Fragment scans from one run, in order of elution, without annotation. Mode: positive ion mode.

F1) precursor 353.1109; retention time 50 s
110.9770 5
133.0178 8
143.8944 10
175.0286 11
189.0446 8
193.0424 18
219.0595 12
263.1037 8
264.0826 10
281.0849 5
288.8814 9
307.1074 100
309.1163 6
314.8754 6
315.8847 7
325.0980 7

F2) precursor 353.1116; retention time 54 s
163.0234 4
164.0321 5
175.0281 8
191.0772 4
212.9174 5
237.0637 9
238.0625 6
243.1582 5
246.0749 4
255.0423 4
263.0823 22
264.0857 9
274.9865 6
281.0934 10
307.1054 100
307.1491 4
308.1051 22
308.9057 6

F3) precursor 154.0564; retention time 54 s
100.9922 14
114.0414 27
132.0424 79
137.0705 14
141.1679 6
154.0572 100

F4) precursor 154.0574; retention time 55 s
110.0766 12
115.9671 16
132.0428 13
132.9955 20
142.0459 11
143.0117 13
151.0246 9
154.0562 100

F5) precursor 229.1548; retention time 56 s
86.0933 88
115.9970 26
149.0703 88
158.1192 100
191.9418 91
212.9709 17

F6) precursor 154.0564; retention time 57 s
107.8441 3
113.9649 8
117.9407 4
119.0352 16
131.9726 7
132.0706 2
133.9867 9
135.9432 4
137.1013 9
147.0001 6
154.0576 100

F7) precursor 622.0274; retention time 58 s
181.0352 6
247.9509 9
260.0461 8
267.9385 6
269.9387 13
306.1622 8
309.9547 7
316.9500 6
317.1606 9
349.9571 6
370.9463 8
391.9954 8
393.9796 8
395.7940 13
396.9618 5
398.9724 6
413.9654 8
415.9858 10
432.9579 15
477.9991 5
484.9796 7
537.4543 10
540.7617 6
540.9954 6
558.0576 6
596.5666 2
622.0337 100

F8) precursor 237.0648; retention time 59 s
115.0109 12
165.0366 10
169.0430 7
189.0464 8
191.0542 17
193.0631 13
205.0864 11
207.0546 10
208.0551 5
209.0726 9
214.9147 11
219.0581 49
221.0584 9
237.0625 100

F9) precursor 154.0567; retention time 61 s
97.0059 12
100.9295 9
112.9949 10
113.0586 10
117.0357 14
119.0363 14
132.0454 33
133.0178 4
133.9749 14
134.9868 8
141.0484 14
154.0565 100

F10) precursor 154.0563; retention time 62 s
106.9896 13
110.1020 16
117.9381 16
119.0229 10
132.0439 46
133.0160 4
134.9903 14
141.0482 14
154.0583 100

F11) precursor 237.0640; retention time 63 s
191.0582 20
193.0015 10
209.0694 28
214.9326 12
218.9727 17
219.0191 15
220.0642 14
237.0614 100

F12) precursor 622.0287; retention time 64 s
214.9966 10
223.9338 9
226.9754 6
229.9196 5
235.0906 8
245.9474 10
250.9294 7
256.9337 9
268.9920 7
272.8856 9
289.9430 19
311.9450 5
327.9841 12
331.9515 6
373.8107 8
375.9672 6
379.0533 3
393.9734 6
395.9590 6
413.9807 13
430.3360 7
464.7672 7
504.7830 8
519.9932 7
539.9973 10
559.0612 5
587.0794 6
622.0301 100

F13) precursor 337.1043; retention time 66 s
205.1046 9
233.0359 10
234.9489 12
240.8943 8
267.0329 18
289.0570 8
300.8809 8
308.9147 10
316.9919 20
319.0097 8
319.9856 7
320.9127 13
321.0747 8
321.1865 8
323.8767 11
328.9242 10
329.9209 6
335.2122 9
337.1062 100

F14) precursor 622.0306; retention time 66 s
167.9393 5
191.9560 7
243.9251 7
244.9282 5
245.9324 6
248.9142 5
269.9413 7
270.8883 5
272.0005 6
289.9501 7
292.9204 6
310.0416 4
310.9906 6
338.1062 5
351.9725 5
352.9478 5
393.3188 5
395.9686 7
438.7648 6
456.9858 4
457.9817 5
459.8154 5
468.3727 6
477.9860 4
520.0023 4
540.0045 6
595.4580 6
622.0275 100

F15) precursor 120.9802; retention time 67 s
84.9587 100
102.9714 66
117.9562 16
120.9810 55

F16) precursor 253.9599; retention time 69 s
198.9294 28
200.9252 11
200.9484 16
207.0604 13
216.8509 6
216.9409 59
219.2113 10
220.2143 23
231.0912 13
234.8152 9
234.9540 100
235.9478 33
236.9438 13
241.9384 27
248.9420 25
253.9588 37

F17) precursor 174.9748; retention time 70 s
138.9589 64
154.0549 100
156.9533 18
162.0455 64

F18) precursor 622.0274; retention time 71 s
226.9177 5
228.9273 3
230.9813 8
237.0196 5
243.0591 5
245.9352 5
250.9135 5
254.9220 4
290.9302 4
309.9493 5
326.0909 5
332.8568 4
336.9548 8
351.9592 5
393.9654 3
410.8427 7
411.9688 6
412.0772 4
437.9798 6
455.9755 5
456.9709 5
475.9993 5
508.1992 4
539.9978 13
540.7975 5
541.0203 8
558.0176 5
622.0267 100

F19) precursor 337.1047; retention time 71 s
203.1469 10
234.8646 12
238.9487 5
277.1555 11
288.9990 10
292.9087 6
293.8728 17
299.1654 10
300.0781 9
305.0771 9
308.8666 2
308.8986 8
318.8969 6
326.8978 7
335.2213 10
335.2755 15
337.1038 100

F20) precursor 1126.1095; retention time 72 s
144.0795 15
188.0696 100
189.0723 16
205.0951 69
205.1207 25
206.0999 48
208.0358 18
411.9792 26
520.8881 13
565.9547 15
566.6934 15
649.9739 14
884.6238 12
885.2973 17
922.0003 40
923.0218 31
943.9741 13
955.6140 13
958.6578 16

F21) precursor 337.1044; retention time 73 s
101.0570 8
107.0723 9
184.9442 9
239.2474 12
256.0507 7
274.8949 6
283.2112 8
295.1379 9
308.9031 6
311.8701 11
320.9008 3
335.2569 10
337.1020 100

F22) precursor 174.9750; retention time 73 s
132.0444 19
138.9631 35
154.0587 45
156.9348 7
156.9623 27
159.1031 12
166.9722 19
174.9766 100

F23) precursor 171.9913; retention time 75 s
101.0611 22
133.9790 97
142.9596 54
142.9994 100

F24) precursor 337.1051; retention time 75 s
125.1182 9
166.0964 10
179.1038 10
205.0925 11
248.8629 11
256.8798 8
279.0568 9
285.1648 7
296.8904 12
300.8745 8
300.9384 5
310.1280 6
319.0008 10
334.8742 8
337.1031 100

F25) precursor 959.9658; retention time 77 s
307.3184 7
391.9323 8
642.9212 7
677.9896 6
757.8973 2
868.6998 3
901.9949 10
922.9770 6
958.0078 13
959.9703 100

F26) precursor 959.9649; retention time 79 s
216.1041 3
337.0480 16
521.7638 12
768.8529 9
776.6533 12
784.6719 10
793.6851 13
847.9575 6
881.4649 18
888.5833 11
897.9617 9
948.3931 6
957.9985 8
958.0727 5
959.9645 100

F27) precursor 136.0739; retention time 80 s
91.0548 14
136.0739 100

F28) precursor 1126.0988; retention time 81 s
159.0885 9
188.0700 61
189.0688 24
190.0773 9
205.0986 100
205.1314 11
206.1047 10
319.9312 11
447.8650 9
789.9953 14
922.0014 58
922.9985 20
923.0702 6
945.9868 8
966.7622 7
1012.8208 5

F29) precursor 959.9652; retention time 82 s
417.0625 12
456.7874 9
735.3325 15
770.9935 8
771.3437 8
829.7297 16
834.7512 8
872.0592 11
879.1714 10
953.5709 4
957.9969 12
959.9676 100

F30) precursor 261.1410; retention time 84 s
130.0535 19
132.1014 33
144.0788 12
168.9989 12
198.1074 4
199.1086 13
206.0724 10
207.1432 8
213.0110 13
215.0630 9
232.0840 9
234.0402 11
237.0591 10
244.0824 7
244.1228 10
245.0295 10
245.0657 6
245.0874 13
247.0237 6
261.1383 100

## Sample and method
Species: Homo sapiens
MS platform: maXis
Study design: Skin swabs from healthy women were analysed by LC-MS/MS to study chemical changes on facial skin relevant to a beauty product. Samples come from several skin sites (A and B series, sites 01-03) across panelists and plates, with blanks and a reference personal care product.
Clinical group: healthy
Material: facial skin swab
Method: C18 reverse phase, ESI positive, maXis
Extract: ethanol-water 1:1
Data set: Shiseido skin samples
Tags: skin, beauty products
MassIVE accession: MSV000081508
